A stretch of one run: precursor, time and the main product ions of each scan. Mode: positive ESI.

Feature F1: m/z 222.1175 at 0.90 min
91.0510 [1804]
92.0565 [454]
103.0507 [3494]
105.0682 [1548]
107.0445 [426]
115.0543 [1023]
117.0656 [1108]
118.0660 [1960]
119.0725 [5840]
120.0805 [10000]
121.0305 [3408]
128.0650 [398]
129.0680 [980]
130.0668 [1918]
131.0858 [654]
132.0785 [568]
141.0706 [795]
143.0703 [2188]
144.0773 [668]
149.1154 [710]
156.0881 [781]
158.0986 [3508]
159.0986 [369]
160.1154 [1335]
162.1242 [3423]
163.1350 [739]
165.0607 [639]
176.1091 [3110]
177.1454 [1051]
199.1576 [739]
207.1253 [3367]

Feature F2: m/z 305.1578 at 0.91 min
132.0797 [359]
137.0581 [1219]
147.0487 [484]
185.1190 [309]
188.0739 [659]
215.0320 [275]
245.1293 [392]
256.1289 [409]
258.1222 [384]
259.0845 [250]
303.1342 [292]
305.1585 [10000]

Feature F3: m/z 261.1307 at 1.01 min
117.0367 [959]
122.0359 [1052]
124.1123 [572]
130.0579 [830]
136.0654 [1033]
137.0584 [3284]
138.0629 [3101]
139.0607 [682]
143.0687 [720]
144.0826 [646]
145.0382 [1125]
146.0672 [1587]
149.0579 [1236]
170.0589 [1310]
177.0587 [1403]
188.0687 [1144]
200.0796 [535]
244.0764 [461]
246.1743 [978]
261.1304 [10000]

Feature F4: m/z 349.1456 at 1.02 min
94.0372 [360]
107.0477 [593]
114.0915 [1313]
119.0404 [697]
122.0406 [418]
123.0421 [964]
137.0588 [10000]
138.0634 [1859]
144.0342 [337]
146.0585 [1418]
149.0469 [337]
155.0707 [790]
156.0712 [558]
157.0796 [384]
168.0341 [430]
169.0556 [523]
170.0842 [348]
183.0695 [1603]
185.0571 [348]
188.0719 [1173]
195.0894 [348]
201.0961 [534]
225.0784 [790]
226.0789 [616]
230.1156 [651]
233.1295 [488]
252.0636 [360]
258.1089 [546]
263.1750 [860]
285.0882 [395]
289.1356 [395]
292.0366 [407]
331.1360 [1010]

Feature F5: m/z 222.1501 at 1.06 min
119.9117 [607]
120.0814 [1787]
131.0694 [443]
147.0594 [525]
151.0385 [951]
162.1282 [4229]
163.1273 [1049]
177.1540 [1131]
179.0354 [475]
192.1052 [672]
206.1150 [525]
207.1282 [4475]
208.1209 [721]
222.1518 [10000]

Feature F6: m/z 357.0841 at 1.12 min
94.0341 [797]
102.1261 [2112]
105.0297 [1674]
145.0308 [1454]
146.0640 [876]
151.0385 [1772]
161.0389 [797]
163.0351 [1056]
178.0711 [2610]
179.0401 [2251]
187.0307 [1295]
207.0292 [10000]
219.0299 [2351]
221.0021 [976]
224.0769 [1116]
231.0334 [1255]
233.0490 [1215]
235.0277 [2211]
237.0394 [916]
245.0435 [1116]
247.0372 [1913]
249.0354 [1334]
257.0497 [1913]
258.0450 [1036]
259.0587 [1056]
261.0444 [4622]
267.0503 [1155]
271.1359 [817]
275.0571 [1195]
285.0354 [1155]
291.0581 [2649]
303.0509 [5078]
304.0591 [996]
321.0721 [976]
337.0549 [1255]
339.0689 [956]

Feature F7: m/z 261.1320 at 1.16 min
112.1034 [1010]
114.1183 [641]
118.0639 [1956]
120.0791 [705]
124.1072 [914]
127.0458 [465]
129.0350 [641]
132.0797 [850]
142.0642 [1106]
144.0801 [1266]
145.0308 [994]
146.0736 [657]
147.0536 [593]
170.0621 [705]
175.0847 [930]
177.0531 [1346]
184.1314 [1106]
186.1571 [433]
228.1572 [1587]
246.1698 [5479]
261.1325 [10000]

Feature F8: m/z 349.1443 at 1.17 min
115.0763 [728]
122.0360 [2348]
123.0451 [1247]
130.0653 [1954]
132.0775 [728]
137.0596 [10000]
138.0582 [1434]
144.0786 [1995]
146.0608 [1164]
163.0349 [790]
169.0724 [790]
170.0635 [1226]
184.1054 [998]
188.0707 [3263]
197.0847 [644]
198.0965 [665]
210.0824 [748]
215.0751 [623]
217.1316 [748]
218.0810 [623]
235.0994 [707]
236.0888 [707]
241.1250 [644]
242.0845 [831]
243.0178 [852]
248.1340 [956]
258.1169 [1517]
267.1056 [644]
276.1181 [1206]
285.1189 [1185]
293.1790 [873]
329.1209 [1019]
330.1247 [603]
331.1279 [2515]
332.1326 [1226]
347.1526 [1455]

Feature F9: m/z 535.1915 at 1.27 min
144.0800 [517]
146.0610 [2627]
159.0919 [477]
188.0729 [10000]
189.0740 [1082]
205.0982 [564]

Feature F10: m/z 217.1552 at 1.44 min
124.0406 [486]
130.0560 [1206]
143.0735 [1558]
144.0815 [10000]
145.0842 [2362]
147.0416 [569]
154.1100 [469]
155.0634 [419]
169.0543 [469]
200.1261 [1926]
201.1249 [955]

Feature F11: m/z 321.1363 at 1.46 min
97.0246 [864]
116.0685 [652]
119.0430 [494]
132.0784 [1746]
145.0260 [1129]
151.0412 [617]
160.0609 [494]
173.0871 [564]
174.1106 [582]
176.0899 [900]
177.0592 [759]
183.1034 [829]
189.0638 [547]
208.1048 [652]
212.0844 [564]
221.1250 [688]
231.0695 [476]
233.1181 [564]
238.1763 [547]
240.0477 [670]
244.1102 [706]
256.0860 [476]
257.1334 [547]
259.1217 [882]
261.1335 [4338]
275.1357 [1340]
277.1227 [652]
286.1208 [494]
286.2033 [1023]
287.2031 [829]
300.1301 [494]
302.1141 [847]
304.2071 [1041]
306.2054 [652]
319.1354 [10000]
321.1392 [1288]

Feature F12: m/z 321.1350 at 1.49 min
117.0351 [648]
120.0844 [710]
132.0808 [948]
135.0765 [399]
145.0352 [474]
149.0410 [449]
150.1268 [499]
172.1115 [524]
177.0579 [586]
187.1061 [449]
197.1037 [337]
204.0141 [337]
205.0845 [499]
208.1320 [811]
223.0632 [387]
231.0831 [723]
233.1040 [486]
234.0413 [362]
250.1793 [337]
251.1542 [885]
261.1338 [2332]
262.1342 [836]
268.1963 [524]
274.1460 [549]
275.1483 [561]
277.1342 [885]
278.1215 [436]
279.2570 [511]
284.1201 [586]
286.2130 [486]
303.1295 [499]
304.2089 [461]
305.2129 [549]
306.2090 [549]
319.1365 [10000]
321.1324 [4490]

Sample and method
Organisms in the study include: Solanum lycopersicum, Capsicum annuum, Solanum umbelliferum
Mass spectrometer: micrOTOF-Q II
Material: fruit
Fruit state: dry
Extract: ethyl acetate:methanol:water 2:2:1
Data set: 3D Nightshades MTQ
Keywords: Plant, Metabolomics, Untargeted Metabolomics, GNPS, Nightshade
Accession: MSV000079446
